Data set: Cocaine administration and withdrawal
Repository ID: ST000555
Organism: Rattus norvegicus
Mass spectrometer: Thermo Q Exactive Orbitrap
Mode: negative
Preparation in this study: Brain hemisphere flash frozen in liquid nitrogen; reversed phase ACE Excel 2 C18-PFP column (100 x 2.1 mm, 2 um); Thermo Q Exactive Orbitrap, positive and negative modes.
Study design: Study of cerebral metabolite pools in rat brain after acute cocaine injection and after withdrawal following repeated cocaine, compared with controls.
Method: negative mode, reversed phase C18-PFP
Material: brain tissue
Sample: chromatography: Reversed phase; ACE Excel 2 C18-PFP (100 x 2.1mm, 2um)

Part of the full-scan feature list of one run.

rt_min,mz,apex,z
0.65,330.1,2.7e4,-
0.65,452.1,2.7e4,-
0.65,939.4,2.7e4,-
0.65,812.7,2.7e4,-
0.65,881.0,2.6e4,1
0.65,313.2,2.6e4,-
0.65,775.5,2.6e4,-
0.65,490.0,2.6e4,-
0.65,551.8,2.5e4,-
0.65,588.9,2.5e4,-
0.65,542.8,2.5e4,-
0.65,897.0,2.5e4,1
0.65,949.9,2.5e4,-
0.65,691.8,2.4e4,-
0.65,596.9,2.4e4,-
0.65,874.9,2.4e4,-
0.65,991.0,2.4e4,-
0.65,482.7,2.3e4,-
0.65,588.1,2.3e4,-
0.65,826.0,2.3e4,-
0.65,815.8,2.3e4,-
0.65,748.5,2.2e4,-
0.65,754.7,2.1e4,-
0.65,726.7,2.1e4,-
0.65,989.2,2.1e4,-
0.65,806.9,2.1e4,-
0.65,871.8,2.0e4,-
0.65,296.0,2.0e4,-
0.65,895.9,2.0e4,-
0.65,728.9,2.0e4,-
0.65,686.8,2.0e4,-
0.65,481.9,2.0e4,-
0.65,438.0,1.9e4,-
0.65,589.8,1.9e4,-
0.65,941.9,1.9e4,-
0.65,729.8,1.9e4,-
0.65,741.3,1.9e4,-
0.65,647.8,1.9e4,-
0.65,779.7,1.8e4,-
0.65,805.0,1.8e4,-
0.65,492.7,1.8e4,-
0.65,580.9,1.8e4,-
0.65,871.0,1.8e4,-
0.65,666.0,1.8e4,-
0.65,627.2,1.8e4,-
0.65,486.5,1.8e4,-
0.65,833.8,1.7e4,-
0.65,288.0,1.7e4,-
0.65,529.0,1.7e4,-
0.65,622.8,1.6e4,-
0.65,163.0,1.6e4,-
0.65,743.6,1.6e4,-
0.65,676.1,1.6e4,-
0.65,828.8,1.6e4,-
0.65,484.9,1.6e4,-
0.65,700.0,1.5e4,-
0.65,780.9,1.5e4,-
0.65,945.4,1.2e4,-
0.66,442.0,3.8e4,-
0.66,433.9,3.6e4,-
0.66,850.9,3.2e4,-
0.66,443.0,2.9e4,-
0.66,717.9,2.9e4,-
0.66,992.8,2.7e4,-
0.66,223.0,2.7e4,-
0.66,889.8,2.6e4,1
0.66,778.0,2.6e4,1
0.66,931.7,2.6e4,1
0.66,632.7,2.6e4,-
0.66,444.9,2.5e4,-
0.66,439.9,2.5e4,-
0.66,153.1,2.4e4,-
0.66,767.0,2.4e4,-
0.66,690.9,2.4e4,-
0.66,788.5,2.4e4,-
0.66,485.8,2.4e4,-
0.66,972.5,2.3e4,-
0.66,491.8,2.3e4,-
0.66,831.6,2.3e4,-
0.66,487.0,2.2e4,-
0.66,687.3,2.2e4,-
0.66,488.4,2.2e4,-
0.66,679.9,2.2e4,-
0.66,418.0,2.2e4,-
0.66,679.3,2.1e4,-
0.66,771.5,2.1e4,-
0.66,449.0,2.1e4,-
0.66,414.1,2.1e4,-
0.66,511.9,2.0e4,-
0.66,738.8,2.0e4,-
0.66,671.0,2.0e4,-
0.66,825.0,2.0e4,-
0.66,749.0,2.0e4,-
0.66,526.9,1.9e4,-
0.66,467.1,1.9e4,-
0.66,798.9,1.9e4,-
0.66,942.6,1.9e4,-
0.66,570.8,1.9e4,-
0.66,466.2,1.8e4,-
0.66,413.0,1.8e4,-
0.66,879.7,1.8e4,-
0.66,668.1,1.8e4,-
0.66,217.1,1.7e4,-
0.66,853.3,1.7e4,1
0.66,583.0,1.7e4,-
0.66,975.5,1.7e4,-
0.66,887.8,1.6e4,-
0.66,811.4,1.6e4,-
0.66,864.9,1.6e4,-
0.66,917.8,1.6e4,-
0.66,964.6,1.6e4,-
0.66,415.0,1.6e4,-
0.66,275.2,1.6e4,-
0.66,613.9,1.6e4,-
0.66,636.5,1.5e4,-
0.66,986.6,1.5e4,-
0.66,202.2,1.4e4,-
0.66,960.1,1.4e4,-
0.66,731.8,1.4e4,-
0.66,902.9,1.3e4,-
0.66,516.8,1.3e4,-
0.66,317.2,4.0e4,-
0.66,149.1,3.9e4,-
0.66,218.9,3.3e4,-
0.66,875.9,3.2e4,1
0.66,438.9,3.2e4,-
0.66,839.5,3.1e4,-
0.66,701.1,3.0e4,-
0.66,370.0,2.9e4,-
0.66,310.2,2.8e4,-
0.66,431.9,2.7e4,-
0.66,994.2,2.7e4,-
0.66,706.2,2.6e4,-
0.66,909.9,2.6e4,-
0.66,612.0,2.5e4,-
0.66,922.0,2.5e4,-
0.66,760.8,2.4e4,-
0.66,590.8,2.4e4,1
0.66,250.2,2.3e4,-
0.66,475.0,2.3e4,-
0.66,481.0,2.2e4,-
0.66,759.8,2.1e4,-
0.66,953.2,2.1e4,-
0.66,530.0,2.0e4,-
0.66,856.0,2.0e4,-
0.66,464.2,2.0e4,-
0.66,996.4,2.0e4,-
0.66,727.8,1.9e4,-
0.66,809.9,1.9e4,-
0.66,458.9,1.9e4,-
0.66,571.8,1.9e4,-
0.66,694.8,1.8e4,-
0.66,493.8,1.7e4,-
0.66,742.9,1.6e4,-
0.66,602.0,1.6e4,-
0.66,860.4,1.6e4,-
0.66,255.1,1.5e4,-
0.66,894.3,1.5e4,-
0.66,674.1,1.4e4,-
0.66,824.2,1.4e4,-
0.66,555.9,1.3e4,-
0.66,583.4,1.1e4,-
0.67,270.0,4.0e4,-
0.67,123.1,3.9e4,-
0.67,222.1,3.8e4,-
0.67,201.0,3.7e4,-
0.67,364.1,3.4e4,-
0.67,233.1,3.3e4,-
0.67,269.0,3.1e4,-
0.67,231.1,3.0e4,-
0.67,410.1,3.0e4,-
0.67,116.1,2.9e4,-
0.67,415.9,2.8e4,-
0.67,285.0,2.8e4,-
0.67,660.9,2.7e4,-
0.67,340.0,2.7e4,-
0.67,130.1,2.7e4,-
0.67,447.9,2.6e4,-
0.67,103.1,2.5e4,-
0.67,418.9,2.4e4,-
0.67,302.2,2.3e4,-
0.67,262.2,2.2e4,-
0.67,594.0,2.2e4,-
0.67,926.8,2.1e4,-
0.67,362.2,2.1e4,-
0.67,216.2,2.1e4,-
0.67,390.1,2.1e4,-
0.67,866.9,2.0e4,-
0.67,177.2,2.0e4,-
0.67,489.3,1.9e4,-
0.67,657.8,1.9e4,-
0.67,203.0,1.9e4,-
0.67,827.8,1.9e4,-
0.67,469.0,1.7e4,-
0.67,602.9,1.6e4,-
0.67,532.0,1.5e4,-
0.67,159.0,1.5e4,-
0.67,409.0,1.5e4,-
0.67,371.1,1.5e4,-
0.67,733.7,1.5e4,-
